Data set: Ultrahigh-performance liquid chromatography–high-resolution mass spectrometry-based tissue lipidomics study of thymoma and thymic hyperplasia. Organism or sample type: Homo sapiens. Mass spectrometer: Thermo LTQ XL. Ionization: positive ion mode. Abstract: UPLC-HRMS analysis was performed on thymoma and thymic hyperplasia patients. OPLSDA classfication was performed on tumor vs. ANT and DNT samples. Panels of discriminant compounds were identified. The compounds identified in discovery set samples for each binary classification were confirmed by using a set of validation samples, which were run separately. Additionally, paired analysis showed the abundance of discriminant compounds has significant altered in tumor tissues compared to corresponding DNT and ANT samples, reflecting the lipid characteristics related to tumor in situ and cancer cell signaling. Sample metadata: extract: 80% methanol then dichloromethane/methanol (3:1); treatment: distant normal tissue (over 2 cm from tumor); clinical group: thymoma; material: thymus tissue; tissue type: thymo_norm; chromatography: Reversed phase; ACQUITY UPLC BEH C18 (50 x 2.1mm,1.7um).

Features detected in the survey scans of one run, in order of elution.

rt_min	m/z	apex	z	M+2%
7.31	810.543	1.6e4	-	-
7.31	810.527	1.5e4	-	-
7.33	384.336	1.3e4	-	-
7.33	691.547	1.1e4	-	-
7.34	784.630	5.9e4	-	-
7.34	792.609	3.0e4	-	-
7.34	406.329	2.0e4	-	-
7.34	784.465	1.5e4	-	-
7.36	785.553	3.4e4	-	-
7.36	800.557	2.7e4	1	-
7.36	200.114	2.5e4	-	-
7.36	759.545	2.1e4	-	-
7.36	422.302	1.2e4	-	-
7.37	807.636	1.7e4	1	-
7.37	384.356	1.3e4	-	-
7.37	601.482	1.2e4	-	-
7.37	708.602	1.1e4	-	-
7.37	767.602	1.0e4	-	-
7.39	886.631	9.7e4	-	-
7.40	796.630	2.7e4	-	-
7.40	769.622	2.0e4	-	-
7.40	784.500	1.9e4	-	-
7.40	768.511	1.4e4	-	-
7.40	769.670	1.0e4	-	-
7.42	702.588	2.7e4	-	-
7.42	790.570	2.6e4	-	-
7.42	601.492	1.2e4	-	-
7.42	786.524	9.6e3	-	-
7.42	151.035	9.5e3	-	-
7.43	887.633	5.4e4	1	-
7.43	192.150	1.4e4	-	-
7.43	909.546	1.0e4	-	-
7.45	785.559	2.7e4	-	-
7.45	815.562	1.8e4	-	-
7.46	768.566	7.6e4	1	-
7.46	784.617	6.2e4	-	-
7.46	794.637	5.7e4	1	-
7.46	768.627	4.9e4	1	-
7.46	794.568	3.9e4	1	-
7.46	758.543	3.2e4	1	-
7.46	304.300	1.5e4	-	-
7.46	720.575	1.3e4	-	-
7.46	785.658	1.2e4	-	-
7.46	185.646	9.9e3	-	-
7.48	768.524	2.0e4	1	-
7.48	768.667	2.0e4	-	-
7.48	429.500	1.7e4	-	-
7.48	818.568	1.6e4	1	-
7.48	766.612	1.5e4	-	-
7.48	785.518	1.1e4	-	-
7.49	742.600	4.7e4	1	-
7.49	200.108	2.5e4	-	-
7.49	816.585	2.4e4	1	-
7.49	742.509	1.7e4	-	-
7.49	198.654	1.3e4	-	-
7.49	764.557	1.2e4	-	-
7.49	339.345	1.0e4	-	-
7.49	627.502	9.4e3	-	-
7.50	768.618	5.1e4	-	-
7.50	784.636	3.2e4	1	-
7.50	768.543	3.0e4	-	-
7.50	768.639	2.7e4	1	-
7.50	784.532	2.5e4	-	-
7.50	784.652	2.4e4	-	-
7.50	742.621	2.3e4	1	-
7.50	742.638	1.8e4	-	-
7.50	795.657	1.5e4	-	-
7.50	966.368	1.3e4	-	-
7.50	826.557	1.2e4	-	-
7.52	784.699	1.1e4	-	-
7.52	770.575	1.1e4	-	-
7.53	572.488	3.4e4	1	-
7.53	794.539	1.5e4	-	-
7.53	904.627	1.0e4	-	-
7.55	100.512	6.6e4	-	-
7.55	784.552	5.6e4	-	-
7.55	794.573	4.5e4	1	-
7.55	794.652	3.5e4	-	-
7.55	116.070	3.5e4	-	-
7.55	854.574	2.3e4	-	-
7.55	382.331	1.5e4	-	-
7.55	137.046	1.4e4	-	-
7.55	113.107	1.0e4	-	-
7.55	384.358	9.8e3	-	-
7.56	794.584	4.2e4	1	-
7.56	100.623	1.3e4	-	-
7.56	769.631	1.2e4	-	-
7.56	618.477	1.0e4	-	-
7.58	522.523	2.2e4	-	-
7.58	603.495	9.3e3	-	-
7.59	772.566	1.6e4	-	-
7.61	810.532	1.7e4	-	-
7.61	810.676	1.7e4	-	-
7.61	706.513	1.5e4	-	-
7.61	720.581	1.4e4	-	-
7.62	856.583	1.2e4	-	-
7.62	618.489	1.1e4	-	-
7.62	855.576	1.1e4	-	-
7.64	725.560	3.0e4	-	-
7.64	759.553	1.7e4	-	-
7.64	810.664	1.2e4	-	-
7.64	810.545	1.2e4	-	-
7.64	724.664	1.1e4	-	-
7.64	773.611	9.7e3	-	-
7.65	724.483	3.8e4	1	-
7.65	724.601	2.2e4	1	-
7.65	724.433	1.9e4	1	-
7.65	724.422	1.0e4	-	-
7.65	244.191	1.0e4	-	-
7.65	810.689	1.0e4	-	-
7.67	746.509	3.4e4	-	-
7.67	810.519	1.8e4	-	-
7.67	706.521	1.4e4	1	-
7.67	202.653	1.1e4	-	-
7.67	315.558	9.4e3	-	-
7.68	181.134	2.0e4	-	-
7.68	429.506	1.8e4	-	-
7.68	966.385	1.5e4	-	-
7.68	241.599	1.0e4	-	-
7.70	198.245	4.1e4	-	-
7.70	810.567	3.7e4	1	-
7.70	200.116	2.2e4	-	-
7.70	840.494	1.2e4	-	-
7.70	181.385	1.0e4	-	-
7.71	724.467	3.4e4	1	-
7.71	811.629	2.8e4	-	-
7.71	810.533	1.7e4	-	-
7.71	725.470	1.6e4	-	-
7.71	724.438	1.3e4	-	-
7.71	888.567	1.0e4	-	-
7.73	724.556	8.6e4	1	-
7.73	724.505	8.1e4	1	-
7.73	724.492	6.4e4	1	-
7.73	810.641	4.1e4	1	-
7.73	810.576	3.9e4	1	-
7.73	724.572	3.5e4	1	-
7.73	810.559	3.4e4	-	-
7.73	725.498	2.9e4	-	-
7.73	784.562	2.8e4	-	-
7.73	904.617	2.6e4	-	-
7.73	837.600	2.2e4	-	-
7.73	762.543	1.9e4	-	-
7.73	674.512	1.8e4	1	-
7.73	228.196	1.7e4	-	-
7.73	747.512	1.5e4	-	-
7.73	834.648	1.3e4	-	-
7.73	835.644	1.1e4	-	-
7.73	834.670	9.4e3	-	-
7.74	719.579	5.3e4	-	-
7.74	750.575	4.3e4	-	-
7.74	198.241	4.1e4	-	-
7.74	683.490	3.4e4	-	-
7.74	680.511	2.4e4	1	-
7.74	839.624	1.7e4	-	-
7.74	607.376	1.7e4	-	-
7.74	680.450	1.7e4	-	-
7.74	751.510	1.3e4	-	-
7.74	835.575	1.3e4	-	-
7.74	772.530	1.2e4	1	-
7.74	601.488	9.9e3	-	-
7.76	931.608	1.6e4	-	-
7.76	681.457	1.4e4	-	-
7.76	627.534	1.1e4	-	-
7.76	122.125	9.9e3	-	-
7.77	1046.792	4.0e4	1	29
7.77	781.592	2.9e4	-	-
7.77	744.552	2.7e4	-	-
7.77	764.573	2.2e4	1	-
7.77	810.651	1.6e4	-	-
7.77	114.066	1.5e4	-	-
7.77	1000.787	1.1e4	-	-
7.79	753.552	7.3e4	-	-
7.79	906.630	3.4e4	-	-
7.79	909.615	1.7e4	-	-
7.79	701.410	1.3e4	-	-
7.79	187.638	1.1e4	-	-
7.79	810.520	1.0e4	-	-
7.79	613.185	9.8e3	-	-
7.79	732.531	9.6e3	-	-
7.80	680.457	3.1e4	-	-
7.80	744.563	2.9e4	-	-
7.80	200.112	2.7e4	-	-
7.80	551.310	1.9e4	-	-
7.80	744.633	1.8e4	-	-
7.80	384.335	1.3e4	-	-
7.80	784.519	1.3e4	-	-
7.80	685.435	1.1e4	1	-
7.80	846.635	1.1e4	1	-
7.82	724.505	4.5e4	-	-
7.82	100.736	2.8e4	-	-
7.82	794.582	2.3e4	-	-
7.82	751.580	1.9e4	-	-
7.82	781.555	1.1e4	-	-
7.83	837.639	2.6e4	-	-
7.83	750.510	2.6e4	1	-
7.83	582.508	2.1e4	1	-
7.83	794.638	1.8e4	-	-
7.83	889.580	1.4e4	-	-
7.83	742.610	1.4e4	-	-
7.83	806.603	1.4e4	1	-
